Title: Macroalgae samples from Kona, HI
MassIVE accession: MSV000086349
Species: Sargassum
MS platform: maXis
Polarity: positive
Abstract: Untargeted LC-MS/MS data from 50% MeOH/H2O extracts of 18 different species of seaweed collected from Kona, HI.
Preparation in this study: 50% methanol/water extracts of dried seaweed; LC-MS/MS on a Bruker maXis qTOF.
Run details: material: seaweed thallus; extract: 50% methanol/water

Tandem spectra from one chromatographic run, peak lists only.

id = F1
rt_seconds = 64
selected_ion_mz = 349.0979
m/e             norm. int. (%)
===============================
219.035         100
201.024         68
183.014         21
203.039         19
221.035         18
245.051         17
220.035         16
202.026         14
185.029         10
263.062         9
177.024         8
159.014         8
119.019         8
131.018         7
$$$$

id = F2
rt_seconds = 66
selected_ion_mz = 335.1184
m/e             norm. int. (%)
===============================
205.055         100
187.045         88
119.019         47
145.035         35
101.009         24
163.046         23
137.030         19
206.057         19
127.024         19
207.055         18
147.051         15
233.048         15
189.058         14
188.047         11
$$$$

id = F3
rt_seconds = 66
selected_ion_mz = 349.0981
m/e             norm. int. (%)
===============================
219.035         100
201.024         82
183.015         24
203.035         21
245.051         17
202.025         16
263.061         15
185.027         13
221.035         12
159.012         10
177.025         10
205.057         10
161.010         9
119.002         9
$$$$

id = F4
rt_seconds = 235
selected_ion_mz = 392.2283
m/e             norm. int. (%)
===============================
392.229         100
236.150         13
83.087          8
120.081         6
111.081         6
374.218         6
84.080          6
231.114         6
375.223         5
210.079         5
$$$$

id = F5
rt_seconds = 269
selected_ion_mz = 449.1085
m/e             norm. int. (%)
===============================
287.091         100
167.034         38
303.051         25
288.094         21
147.043         20
304.054         4
168.037         3
$$$$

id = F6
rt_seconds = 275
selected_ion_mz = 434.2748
m/e             norm. int. (%)
===============================
434.275         100
287.056         12
135.115         7
239.123         7
236.149         7
237.107         5
144.102         5
416.262         4
249.120         3
85.028          3
417.271         3
$$$$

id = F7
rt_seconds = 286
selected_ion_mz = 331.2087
m/e             norm. int. (%)
===============================
331.209         100
329.194         33
85.029          21
105.069         7
219.103         5
$$$$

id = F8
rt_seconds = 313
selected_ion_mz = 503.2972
m/e             norm. int. (%)
===============================
503.296         100
501.281         67
485.284         9
483.277         4
486.292         3
457.288         3
175.116         3
459.318         3
467.281         3
305.143         3
$$$$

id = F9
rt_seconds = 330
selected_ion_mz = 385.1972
m/e             norm. int. (%)
===============================
385.198         100
137.060         15
341.213         8
367.186         8
277.177         8
245.117         8
131.086         7
383.230         7
121.101         6
231.170         6
383.139         6
111.041         5
147.081         5
147.114         5
$$$$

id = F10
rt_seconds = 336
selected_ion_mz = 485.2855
m/e             norm. int. (%)
===============================
485.288         100
305.135         35
483.272         12
467.272         8
306.138         7
236.149         5
245.115         4
468.280         4
261.146         3
449.271         3
470.350         3
469.286         3
147.116         3
135.119         2
$$$$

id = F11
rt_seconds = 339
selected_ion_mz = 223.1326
m/e             norm. int. (%)
===============================
209.011         100
207.031         93
191.001         86
210.012         45
169.034         23
208.033         17
192.997         16
192.005         14
211.008         12
145.101         11
$$$$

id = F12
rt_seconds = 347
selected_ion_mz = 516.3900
m/e             norm. int. (%)
===============================
498.379         100
499.382         33
516.390         28
236.150         9
500.384         5
496.362         5
514.373         4
261.220         3
513.363         3
$$$$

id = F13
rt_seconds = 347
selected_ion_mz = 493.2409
m/e             norm. int. (%)
===============================
493.240         100
491.336         11
491.257         9
475.233         9
335.190         7
171.119         6
409.215         6
490.325         5
133.100         4
155.085         4
$$$$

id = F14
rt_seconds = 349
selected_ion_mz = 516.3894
m/e             norm. int. (%)
===============================
498.379         100
499.382         34
516.390         29
236.149         10
500.384         7
496.360         5
514.369         4
144.102         4
$$$$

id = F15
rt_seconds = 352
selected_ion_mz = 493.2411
m/e             norm. int. (%)
===============================
493.242         100
491.331         13
409.218         11
491.261         10
490.322         7
477.283         7
85.029          6
475.269         5
475.230         5
123.116         4
141.127         4
490.281         3
$$$$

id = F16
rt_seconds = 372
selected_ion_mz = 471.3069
m/e             norm. int. (%)
===============================
471.307         100
469.292         55
468.195         33
469.201         20
453.301         11
408.175         10
435.285         10
454.302         7
468.277         6
224.111         5
451.293         5
95.049          4
259.129         4
$$$$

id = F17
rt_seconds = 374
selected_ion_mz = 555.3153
m/e             norm. int. (%)
===============================
555.313         100
393.261         4
553.277         4
285.223         3
497.248         2
$$$$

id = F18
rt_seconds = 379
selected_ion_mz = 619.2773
m/e             norm. int. (%)
===============================
393.261         100
540.006         64
394.263         27
477.989         23
558.017         18
455.990         14
393.970         14
475.994         12
413.975         9
415.972         7
351.959         6
619.277         6
331.954         6
341.049         5
$$$$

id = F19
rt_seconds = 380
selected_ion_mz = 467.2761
m/e             norm. int. (%)
===============================
467.277         100
449.267         10
327.191         7
423.284         6
465.270         6
451.281         5
217.083         4
452.285         3
107.085         3
328.195         3
$$$$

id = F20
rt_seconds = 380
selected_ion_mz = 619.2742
m/e             norm. int. (%)
===============================
393.262         100
540.006         88
477.989         35
394.265         27
558.015         26
455.987         18
475.994         18
393.969         18
413.975         11
415.971         10
331.953         9
351.960         8
395.272         6
541.005         6
$$$$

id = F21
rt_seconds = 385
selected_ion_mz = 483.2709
m/e             norm. int. (%)
===============================
483.272         100
481.260         13
465.260         8
369.203         7
309.240         5
451.240         4
285.145         4
467.280         4
164.922         3
137.096         3
299.158         3
$$$$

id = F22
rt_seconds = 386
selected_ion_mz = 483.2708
m/e             norm. int. (%)
===============================
483.271         100
481.259         12
465.261         7
467.276         6
451.254         5
481.320         4
452.252         4
131.085         4
370.206         4
439.287         3
423.292         3
$$$$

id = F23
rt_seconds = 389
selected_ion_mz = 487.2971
m/e             norm. int. (%)
===============================
487.291         100
485.286         60
484.277         13
467.280         7
455.277         6
371.212         5
441.291         4
329.208         4
372.220         4
370.205         4
303.156         3
457.294         3
381.282         3
451.274         3
$$$$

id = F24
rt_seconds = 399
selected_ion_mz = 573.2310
m/e             norm. int. (%)
===============================
573.234         100
513.299         9
270.989         9
571.345         8
$$$$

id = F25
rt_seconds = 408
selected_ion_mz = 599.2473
m/e             norm. int. (%)
===============================
599.247         100
270.985         6
337.272         5
597.356         3
468.274         2
80.949          2
257.132         2
596.299         2
119.085         2
121.103         2
$$$$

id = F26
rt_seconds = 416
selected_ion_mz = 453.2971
m/e             norm. int. (%)
===============================
453.297         100
435.290         10
282.279         9
451.278         8
277.216         7
437.299         7
159.116         6
121.102         6
81.071          6
135.118         6
85.029          5
143.085         5
107.085         5
123.118         5
$$$$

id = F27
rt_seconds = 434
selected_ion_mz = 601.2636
m/e             norm. int. (%)
===============================
601.263         100
270.986         7
288.997         5
345.023         4
339.289         2
377.265         2
198.963         1
228.976         1
346.026         1
301.209         1
340.296         1
347.029         1
320.227         1
$$$$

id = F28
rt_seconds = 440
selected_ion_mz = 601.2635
m/e             norm. int. (%)
===============================
601.263         100
270.987         5
345.024         2
198.965         1
288.997         1
$$$$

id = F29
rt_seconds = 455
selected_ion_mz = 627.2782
m/e             norm. int. (%)
===============================
627.279         100
270.987         4
624.028         2
345.021         2
288.998         1
198.962         1
625.036         1
271.988         1
$$$$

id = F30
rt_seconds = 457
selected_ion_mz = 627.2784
m/e             norm. int. (%)
===============================
627.278         100
270.986         5
624.034         2
345.023         1
288.994         1
625.263         1
$$$$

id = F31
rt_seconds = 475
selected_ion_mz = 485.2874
m/e             norm. int. (%)
===============================
485.286         100
483.343         63
482.330         8
369.241         7
483.270         6
371.163         4
313.274         4
$$$$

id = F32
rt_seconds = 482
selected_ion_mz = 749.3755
m/e             norm. int. (%)
===============================
523.361         100
524.362         30
285.130         10
749.370         7
211.093         7
437.195         5
493.137         4
353.266         3
525.373         3
$$$$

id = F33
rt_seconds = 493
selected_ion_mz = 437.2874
m/e             norm. int. (%)
===============================
437.286         100
257.193         3
184.888         3
$$$$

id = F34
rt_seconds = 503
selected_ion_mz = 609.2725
m/e             norm. int. (%)
===============================
609.271         100
381.296         60
591.256         39
531.238         38
592.263         18
606.243         17
502.229         15
559.237         15
532.243         15
607.246         13
382.303         13
547.238         12
607.309         11
503.245         10
$$$$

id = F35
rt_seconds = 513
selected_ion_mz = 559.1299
m/e             norm. int. (%)
===============================
559.131         100
301.211         5
517.291         4
223.064         2
313.270         2
242.845         2
287.003         2
$$$$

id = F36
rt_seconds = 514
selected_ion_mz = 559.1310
m/e             norm. int. (%)
===============================
559.131         100
517.290         9
184.889         6
377.206         4
518.290         3
$$$$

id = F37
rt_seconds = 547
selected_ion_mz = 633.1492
m/e             norm. int. (%)
===============================
633.151         100
184.889         6
127.039         4
631.442         3
355.073         3
$$$$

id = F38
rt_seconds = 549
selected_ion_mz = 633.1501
m/e             norm. int. (%)
===============================
633.150         100
184.888         3
223.064         2
145.052         2
355.071         2
407.309         2
127.039         1
$$$$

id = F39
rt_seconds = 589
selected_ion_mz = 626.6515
m/e             norm. int. (%)
===============================
624.033         100
623.033         90
190.900         26
541.007         20
625.034         15
456.999         7
288.997         7
560.026         7
312.305         6
559.025         6
540.008         6
542.014         6
477.010         5
622.026         5
$$$$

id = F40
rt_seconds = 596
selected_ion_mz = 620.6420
m/e             norm. int. (%)
===============================
540.006         100
477.989         34
558.017         28
393.971         21
475.993         17
455.988         16
415.973         14
413.975         13
541.008         11
331.955         10
351.959         8
457.984         7
289.943         6
353.955         5
$$$$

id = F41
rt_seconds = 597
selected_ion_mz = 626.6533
m/e             norm. int. (%)
===============================
624.035         100
623.033         93
190.901         22
542.010         16
541.010         10
625.027         9
559.021         8
560.010         6
414.979         5
393.968         5
208.911         5
476.993         5
415.977         5
478.998         5
$$$$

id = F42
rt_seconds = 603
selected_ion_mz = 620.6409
m/e             norm. int. (%)
===============================
540.005         100
477.990         36
558.017         30
475.993         22
393.971         20
455.987         17
415.973         16
413.977         11
541.010         9
289.943         8
331.955         8
351.961         7
478.987         6
457.980         5
$$$$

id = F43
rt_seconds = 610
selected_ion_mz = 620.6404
m/e             norm. int. (%)
===============================
540.006         100
477.990         35
558.016         31
393.971         22
475.995         20
455.987         20
541.009         14
415.973         14
331.954         11
413.975         11
289.944         7
351.960         7
333.952         7
457.982         7
$$$$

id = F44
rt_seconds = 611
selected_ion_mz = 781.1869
m/e             norm. int. (%)
===============================
781.188         100
284.814         4
355.071         4
299.061         2
216.925         2
301.054         2
356.071         2
300.061         2
357.066         2
441.229         1
281.051         1
282.056         1
208.917         1
$$$$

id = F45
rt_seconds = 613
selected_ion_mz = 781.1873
m/e             norm. int. (%)
===============================
781.189         100
356.073         3
284.814         3
223.061         2
357.068         2
361.021         2
107.967         2
342.770         2
190.904         1
299.069         1
347.098         1
178.903         1
$$$$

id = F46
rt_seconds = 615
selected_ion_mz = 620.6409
m/e             norm. int. (%)
===============================
540.006         100
477.989         40
558.017         29
393.971         24
475.993         23
455.986         21
331.953         16
415.970         14
413.977         12
541.011         12
351.962         10
289.943         10
284.813         9
125.992         7
$$$$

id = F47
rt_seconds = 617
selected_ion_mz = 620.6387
m/e             norm. int. (%)
===============================
540.007         100
477.991         34
558.017         34
475.994         25
393.969         20
455.986         19
415.970         13
331.953         11
413.978         10
541.011         9
351.963         7
457.981         7
284.815         7
289.943         6
$$$$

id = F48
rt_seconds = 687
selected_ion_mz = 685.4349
m/e             norm. int. (%)
===============================
685.434         100
158.964         23
226.952         18
216.922         14
90.977          10
218.920         7
176.068         4
347.093         4
158.019         2
$$$$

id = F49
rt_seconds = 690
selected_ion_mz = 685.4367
m/e             norm. int. (%)
===============================
685.435         100
226.950         2
158.964         2
216.920         2
243.943         1
90.977          1
218.920         1
$$$$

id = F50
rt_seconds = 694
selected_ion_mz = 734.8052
m/e             norm. int. (%)
===============================
226.952         100
158.963         35
362.926         15
90.977          8
294.938         5
270.980         4
691.518         3
430.908         3
$$$$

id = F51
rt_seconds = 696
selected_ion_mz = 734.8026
m/e             norm. int. (%)
===============================
226.951         100
158.964         29
362.926         14
294.937         6
90.978          5
227.956         5
673.501         4
430.915         4
691.502         4
$$$$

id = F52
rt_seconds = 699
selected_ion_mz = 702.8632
m/e             norm. int. (%)
===============================
226.951         100
158.964         27
362.927         15
90.977          9
294.939         6
430.915         5
227.954         3
$$$$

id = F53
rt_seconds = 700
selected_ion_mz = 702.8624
m/e             norm. int. (%)
===============================
226.951         100
158.963         24
362.927         11
90.976          7
227.953         5
294.937         3
$$$$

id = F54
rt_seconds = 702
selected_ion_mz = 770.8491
m/e             norm. int. (%)
===============================
226.951         100
362.925         22
158.964         18
430.913         12
294.939         7
90.977          5
$$$$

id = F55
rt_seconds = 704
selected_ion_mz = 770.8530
m/e             norm. int. (%)
===============================
226.951         100
362.927         26
158.963         18
430.914         13
294.939         10
90.976          8
200.953         4
$$$$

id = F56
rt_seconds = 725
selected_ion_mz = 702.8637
m/e             norm. int. (%)
===============================
226.951         100
158.963         22
362.927         14
430.913         6
294.941         5
90.977          5
$$$$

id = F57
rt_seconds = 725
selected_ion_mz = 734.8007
m/e             norm. int. (%)
===============================
226.951         100
158.964         26
362.924         15
430.914         7
294.941         6
691.510         5
90.978          4
227.955         4
$$$$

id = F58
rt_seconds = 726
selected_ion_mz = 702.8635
m/e             norm. int. (%)
===============================
226.951         100
158.963         28
362.925         12
294.938         7
90.977          7
430.916         6
227.954         4
$$$$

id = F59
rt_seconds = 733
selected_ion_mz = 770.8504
m/e             norm. int. (%)
===============================
226.951         100
362.925         22
158.963         18
430.913         15
294.939         9
227.954         4
90.977          3
$$$$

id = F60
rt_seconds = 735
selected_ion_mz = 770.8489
m/e             norm. int. (%)
===============================
226.951         100
362.925         21
158.964         17
430.914         13
294.940         5
90.977          4
227.955         3
498.896         3
$$$$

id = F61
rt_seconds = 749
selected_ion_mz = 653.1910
m/e             norm. int. (%)
===============================
653.191         100
347.095         27
226.952         12
200.952         11
158.964         8
329.081         7
90.978          5
174.953         4
348.096         4
336.927         4
310.927         3
242.938         2
472.902         2
447.160         1
$$$$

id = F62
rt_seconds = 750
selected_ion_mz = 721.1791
m/e             norm. int. (%)
===============================
226.951         100
200.953         64
310.928         50
158.963         43
336.927         42
653.191         37
174.954         36
378.916         32
242.940         22
362.924         19
404.916         18
472.906         18
446.901         13
90.977          12
$$$$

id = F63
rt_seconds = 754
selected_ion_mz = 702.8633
m/e             norm. int. (%)
===============================
226.951         100
158.964         26
362.926         15
90.977          7
430.912         7
294.939         4
227.955         4
$$$$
